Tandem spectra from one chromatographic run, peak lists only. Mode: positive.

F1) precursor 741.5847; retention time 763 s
741.5803:100
175.1335:22
117.0874:17
740.0028:15
739.5050:14
233.1750:13
739.7411:9
267.1920:7
739.8187:7
157.1194:7
161.1108:7
204.1511:6
115.0735:6
147.1023:6

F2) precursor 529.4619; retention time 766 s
529.4615:100
235.1674:25
527.4711:20
527.4214:18
527.3904:17
269.2460:14
217.1681:13
219.1762:12
161.0790:11
384.8660:10
473.3682:9
79.0626:8
235.9704:8
487.4453:8

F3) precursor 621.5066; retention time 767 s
621.5042:100
577.4014:9
166.1259:8
159.1311:7
233.1682:7
277.2164:6
314.2007:6
578.4025:6
222.8855:6
174.1229:5
349.1707:5
185.1336:5
245.2325:5
263.2356:5

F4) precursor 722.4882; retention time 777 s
663.4501:100
495.2635:51
551.3255:43
685.4313:32
607.3990:31
664.4577:31
439.1953:25
383.1434:23
608.3966:20
496.2659:20
686.4423:15
327.0770:14
552.3310:13
665.4651:11

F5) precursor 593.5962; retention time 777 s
593.5994:100
310.3089:96
309.3266:29
327.3350:29
311.3124:25
591.4219:20
328.3493:9
591.5864:6
310.2637:6
195.1488:6
228.2351:5
99.0769:5
142.1574:4
375.0503:4

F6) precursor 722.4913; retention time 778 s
663.4532:100
551.3282:55
685.4370:51
495.2670:50
664.4560:41
439.2047:26
607.3918:23
383.1399:19
552.3342:16
496.2718:15
608.3864:11
686.4348:10
327.0750:10
384.1418:7

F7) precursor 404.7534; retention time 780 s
390.7429:100
391.2435:35
393.2483:29
147.1163:26
402.2542:22
402.7465:18
391.7474:15
393.7454:14
381.7409:13
382.2456:10
348.0839:8
329.0845:7
392.2213:7
392.2516:7

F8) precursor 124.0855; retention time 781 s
124.0855:100
107.0592:4
83.0585:1

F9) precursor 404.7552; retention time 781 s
390.7451:100
391.2472:39
147.1149:37
381.7428:35
391.7490:30
392.2438:24
393.2397:24
347.0838:19
382.7365:17
393.7515:16
365.0963:15
402.7433:14
353.6774:12
394.2427:12

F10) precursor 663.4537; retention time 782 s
663.4539:100
495.2649:42
607.3905:27
551.3268:23
439.2032:17
383.1393:13
496.2680:13
327.0767:13
608.3951:10
552.3301:8
440.2046:5
251.0446:5
384.1419:4
328.0801:2

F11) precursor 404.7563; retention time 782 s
147.1166:100
390.7451:95
391.2460:64
402.2536:50
391.7446:48
381.7380:43
393.7530:35
365.0969:33
382.2393:33
382.7419:28
394.2529:27
403.2499:22
347.0861:20
366.1003:19

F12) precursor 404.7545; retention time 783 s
390.7422:100
381.7421:45
391.2418:43
147.1144:36
393.2445:29
402.2524:29
391.7417:25
365.0967:20
295.0975:19
393.7518:15
382.2373:15
402.7512:13
394.2389:12
289.0836:12

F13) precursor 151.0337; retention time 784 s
128.0182:100
110.0092:16
133.9270:15
128.9583:12
93.0449:12
86.9918:10
129.0240:8
111.0067:7
133.0796:7
151.0323:4

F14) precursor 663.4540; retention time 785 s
663.4534:100
495.2656:60
551.3278:34
607.3915:28
439.2032:26
383.1403:23
496.2665:20
327.0770:17
552.3309:11
608.3950:11
440.2061:7
251.0447:5
384.1433:4
497.2705:4

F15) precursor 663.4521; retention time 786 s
663.4540:100
495.2661:65
551.3284:39
439.2032:29
607.3895:26
383.1380:25
496.2686:21
552.3298:14
327.0789:14
608.3928:13
251.0452:11
440.2057:9
384.1451:7
328.0797:5

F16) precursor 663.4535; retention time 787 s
663.4542:100
495.2647:60
551.3299:41
607.3893:32
439.2027:27
496.2690:23
383.1383:22
327.0797:18
552.3324:13
608.3925:11
251.0470:6
440.2006:6
307.1028:5
328.0820:5

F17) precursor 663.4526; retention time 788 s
663.4538:100
495.2661:44
607.3927:32
496.2683:27
439.2037:26
551.3255:26
383.1377:23
552.3397:13
327.0767:13
608.3959:12
384.1385:8
440.2066:7
251.0451:6
497.2717:4

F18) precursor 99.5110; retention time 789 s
88.0021:100
97.0106:78
89.0053:34
93.0011:28
80.9926:27
79.9929:21

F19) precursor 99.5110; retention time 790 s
97.0083:100
88.0038:78
89.0007:51
98.0074:26
78.9975:18
92.9506:12
91.9850:9

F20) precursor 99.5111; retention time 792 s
97.0088:100
88.0024:69
98.0063:13
83.9973:11
89.0011:9
79.9947:8
78.9970:6

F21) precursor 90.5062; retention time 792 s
88.0026:100
89.0017:16
79.9950:8
78.9943:7
82.0087:6

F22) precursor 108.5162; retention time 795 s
87.0033:100
98.0120:58
89.0056:46
96.0090:44
90.9534:34
99.9477:34
100.0233:27

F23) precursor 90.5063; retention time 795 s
88.0026:100
87.0026:60
89.0026:31
77.9962:29
78.9969:21
87.0647:8
82.0131:4

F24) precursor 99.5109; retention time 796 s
97.0079:100
88.0012:58
87.0024:48
98.0044:23
77.9963:21
79.0001:15
96.0080:13
89.9406:10
90.9464:9
89.0010:8
92.9989:8
93.9989:8
97.1125:7
83.9961:6

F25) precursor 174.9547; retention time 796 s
133.9279:100
151.9391:58
153.9368:18
132.9283:18
135.9236:14
134.9273:12
169.9437:9
140.9576:8
91.8875:8
152.9348:7
113.9699:6
171.9458:6
150.9390:6
159.0655:5

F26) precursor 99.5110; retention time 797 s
97.0068:100
87.0026:81
88.0040:36
78.9972:14
88.0218:13
98.0074:12
88.9997:12
91.1208:11
92.9468:7
82.0182:6

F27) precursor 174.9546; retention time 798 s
133.9296:100
151.9383:79
155.9717:25
92.9052:22
135.9226:13
91.9005:12
169.9466:10
94.8988:8
133.0269:8
134.9315:8
132.9290:7
152.9503:6
110.9088:5
136.1147:5

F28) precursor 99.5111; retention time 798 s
88.0036:100
87.0031:51
97.0083:23
98.0051:10
96.0025:9
77.9863:8
74.9365:6

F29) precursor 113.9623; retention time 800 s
113.9617:100
90.9463:45
100.9419:14
89.9992:6
74.9347:2
102.9349:2
110.0156:2
97.0980:2
101.9449:1

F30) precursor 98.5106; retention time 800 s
87.0034:100
96.0088:59
77.9958:20
88.0021:8
74.9376:7
88.9968:3

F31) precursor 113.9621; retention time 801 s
113.9619:100
90.9458:27
100.9410:11
108.9569:6
99.0038:2
100.0037:1
80.9949:1
74.9370:1
89.9990:1
89.9610:1
91.9480:1

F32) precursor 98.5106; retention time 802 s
87.0021:100
96.0085:73
97.0084:37
77.9967:26
86.0033:13
90.9449:6

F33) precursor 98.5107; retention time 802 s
87.0025:100
96.0077:58
97.0089:31
86.0057:10
95.9857:7
88.0027:6
78.9986:5
77.9931:4
90.9459:4
91.9105:3

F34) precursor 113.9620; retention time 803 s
113.9621:100
90.9457:33
100.9422:12
108.9571:5
91.9463:2
101.0126:2
111.0191:1
88.0387:1
102.9553:1
99.0042:1
108.0112:1
89.9479:1
108.9287:1

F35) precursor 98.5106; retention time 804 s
87.0025:100
96.0072:44
77.9979:24
86.0053:10
86.0202:8
88.0007:8
82.9957:7
97.0083:6
88.0229:5
95.0082:5
85.9348:5
82.0995:3

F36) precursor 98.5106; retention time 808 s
87.0033:100
96.0078:68
77.9981:17
90.9298:11
82.9938:9
87.9990:9

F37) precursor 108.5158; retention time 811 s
87.0022:100
86.0045:83
77.9943:64
90.9902:60
96.0001:55
99.0020:41

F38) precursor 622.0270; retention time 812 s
622.0294:100
333.9611:13
254.9264:12
620.0994:12
230.8476:11
600.7677:11
619.4240:11
247.8136:11
125.0237:10
245.8707:9
297.9101:9
393.9908:9
529.9464:9
111.0757:8

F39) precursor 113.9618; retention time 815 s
113.9618:100
90.9454:21
100.9429:9
91.9463:7
89.9510:6
101.9411:4
108.9577:3

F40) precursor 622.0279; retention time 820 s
622.0288:100
540.0105:29
270.9441:19
168.0348:14
290.0011:13
558.0457:13
180.0601:12
285.9279:11
438.7821:10
458.6706:10
559.0267:10
349.9579:9
383.1875:9
455.9496:9

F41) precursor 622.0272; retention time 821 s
622.0206:100
558.0186:13
477.9850:11
536.7816:8
106.0254:6
231.1567:6
258.0286:6
286.0010:6
393.9738:6
245.9337:6
287.9325:6
290.9241:6
186.8174:6
350.7876:6

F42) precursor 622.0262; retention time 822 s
622.0269:100
540.0116:14
289.9358:10
415.9514:8
203.9777:8
559.1668:8
288.9287:6
604.7316:6
317.7306:6
228.8465:6
244.9479:6
245.9074:6
270.9736:5
144.0562:5

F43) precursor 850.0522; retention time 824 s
807.9901:100
850.0399:19
381.7182:9
821.3588:9
825.5856:8
233.1064:8
304.7488:7
809.0029:7
847.3648:7
452.9466:7
336.0005:7
400.7849:7
187.0976:6
319.9349:6

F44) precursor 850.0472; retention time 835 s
807.9960:100
850.0543:41
319.9327:18
308.7639:13
584.0138:12
675.8461:12
504.6823:12
154.9837:10
808.9509:10
259.9699:10
495.8506:9
98.0579:9
216.9548:9
585.9728:9

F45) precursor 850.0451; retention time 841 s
807.9985:100
850.0485:37
808.9996:24
243.9352:13
609.1204:10
297.9372:9
552.0207:9
411.9486:9
146.0213:9
250.8033:8
680.3967:8
810.0016:8
484.6509:7
226.9121:7

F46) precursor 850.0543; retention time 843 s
807.9992:100
850.0472:25
808.0913:13
809.0178:12
675.9770:12
809.9929:12
808.9809:10
807.9219:9
299.9393:9
227.9601:8
124.0348:8
431.9612:7
627.9297:7
247.8903:7

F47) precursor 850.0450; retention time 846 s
808.0042:100
850.0459:29
809.0051:20
655.9680:19
317.9310:13
268.9302:13
319.9285:13
208.8842:10
243.9431:10
247.9339:10
185.9498:10
80.9455:9
205.9177:9
675.9656:9

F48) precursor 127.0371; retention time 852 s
127.0373:100
84.9587:10
109.0273:10
89.9361:7
90.9009:5

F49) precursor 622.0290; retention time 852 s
622.0231:100
539.9937:14
289.9492:11
413.9767:7
289.9177:6
382.3675:6
272.9396:5
382.8331:5
438.8184:5
230.9231:5
381.3594:5
164.9592:4
249.9339:4
285.9441:4

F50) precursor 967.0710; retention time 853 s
922.0079:100
923.0143:32
789.9955:15
700.7473:12
795.5801:12
248.9125:11
602.0659:11
830.6171:11
922.9314:11
302.7358:10
453.9401:10
269.9264:10
369.2841:9
424.6911:9

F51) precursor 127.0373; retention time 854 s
127.0390:100
84.9585:22
110.0296:16
109.0259:7

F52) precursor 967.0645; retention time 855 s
922.0085:100
923.0186:18
677.9728:15
565.9626:11
921.8279:9
701.0947:9
80.9497:9
927.5853:9
788.3914:8
892.3113:7
435.8713:7
453.9446:7
373.0151:6
692.5536:6

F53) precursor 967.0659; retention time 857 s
922.0036:100
790.0021:24
922.9998:13
246.9229:13
545.9638:12
924.0255:11
236.9588:10
321.9625:10
565.9716:9
809.0378:9
902.8593:9
645.5462:8
454.9264:8
547.6546:8

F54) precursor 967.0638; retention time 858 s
922.0065:100
923.0016:19
789.9913:13
229.9266:11
246.9154:10
290.9214:8
431.7568:8
321.9199:8
769.9995:7
923.9999:7
820.3599:7
433.9409:7
545.9194:6
619.9368:6

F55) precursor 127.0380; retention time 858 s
127.0375:100
109.0244:22
108.0411:14
105.9509:11
84.9589:7

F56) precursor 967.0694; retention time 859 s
922.0101:100
247.9292:14
227.9253:13
923.0200:13
565.9627:11
299.9432:10
454.9273:10
678.9517:10
923.0016:10
197.0855:9
259.9301:9
431.0168:9
677.9702:8
299.0636:8

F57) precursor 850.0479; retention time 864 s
808.0016:100
850.0389:37
359.9507:14
288.0119:13
783.5715:10
154.9980:9
176.0566:9
237.9685:9
592.1342:8
808.9999:8
806.7454:8
157.0795:8
339.9442:8
474.9641:8

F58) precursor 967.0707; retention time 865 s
922.0084:100
677.9598:20
789.9909:16
923.0485:15
922.1523:13
300.9731:11
233.8698:11
321.9293:11
834.3439:11
478.9554:10
229.9148:9
402.9030:9
677.8574:9
198.9641:8

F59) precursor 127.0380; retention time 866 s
127.0362:100
84.9585:43
109.0252:24
121.0636:7
81.0303:7
102.9677:7
98.0554:6
85.0438:5

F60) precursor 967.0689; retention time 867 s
922.0128:100
677.9776:16
453.9531:12
644.6315:12
329.7285:11
80.9460:10
718.0861:10
503.9522:8
871.6398:8
922.9854:8
234.8700:7
436.9320:7
912.5552:7
679.0301:7

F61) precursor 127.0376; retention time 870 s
127.0390:100
84.9588:46
109.0253:40
120.9786:13
81.0291:8
98.0589:6

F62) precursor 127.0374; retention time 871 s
127.0382:100
109.0292:20
84.9584:8
85.9662:5
113.0162:5
110.0315:4
102.9673:4
108.0439:3

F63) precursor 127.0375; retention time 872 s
127.0374:100
109.0300:30
84.9567:21
108.0355:8
112.9638:6

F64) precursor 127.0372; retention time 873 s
127.0381:100
109.0300:17
84.9557:15
102.9713:6
108.0305:4

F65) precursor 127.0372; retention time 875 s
127.0377:100
109.0266:39
84.9580:27
102.9684:10
110.0349:5
117.0466:5
108.0411:5
116.9847:3

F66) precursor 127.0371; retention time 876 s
127.0369:100
84.9599:25
109.0292:20
108.0419:10
102.9702:9
100.0464:5
109.9386:5
85.0650:5
99.0429:4
110.0257:3

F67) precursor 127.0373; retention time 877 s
127.0370:100
109.0269:14
84.9563:11
120.9779:5
81.0273:4
84.9367:4

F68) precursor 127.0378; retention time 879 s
127.0379:100
84.9565:22
109.0269:21
81.0473:10
87.0478:7

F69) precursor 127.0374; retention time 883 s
127.0387:100
109.0300:57
102.9677:20
84.9570:16
99.0035:11
98.0563:8
108.9129:8
108.0411:7

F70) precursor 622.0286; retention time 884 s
622.0305:100
415.9780:12
245.9332:9
393.9705:7
247.9378:7
455.9917:6
243.9489:5
383.8475:5
310.9306:5
293.9355:4
329.9525:4
383.8914:4
386.3164:4
249.9007:4

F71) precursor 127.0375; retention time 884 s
127.0374:100
84.9606:25
109.0277:16
81.0216:6
102.9619:5

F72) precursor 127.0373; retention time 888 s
127.0386:100
109.0285:32
81.0324:12
85.9608:11
110.0303:10
74.9700:7

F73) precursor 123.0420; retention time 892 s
123.0436:100
79.0517:16
80.9485:6
77.0357:5

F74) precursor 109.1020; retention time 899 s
87.0032:100
96.0075:17
77.9974:16
99.9468:6
88.0020:5
97.0094:4
86.0055:3
99.0098:3
105.0096:3
90.9488:2
97.9511:2
82.9965:2
100.9423:2
81.9368:1

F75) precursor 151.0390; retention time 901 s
128.0232:100
110.0112:83
146.0308:35
129.0210:31
111.0100:17
112.0066:15
100.0283:14
148.0301:9
130.0170:9
114.9969:8
79.0570:8
124.9989:8
131.0250:6
84.0122:6

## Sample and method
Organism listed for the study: Sediment community
Instrument: maXis
Material: sediment extract
Extract: methanol
Method: maXis
Project: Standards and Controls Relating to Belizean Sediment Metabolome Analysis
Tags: Sediment metabolome
Accession: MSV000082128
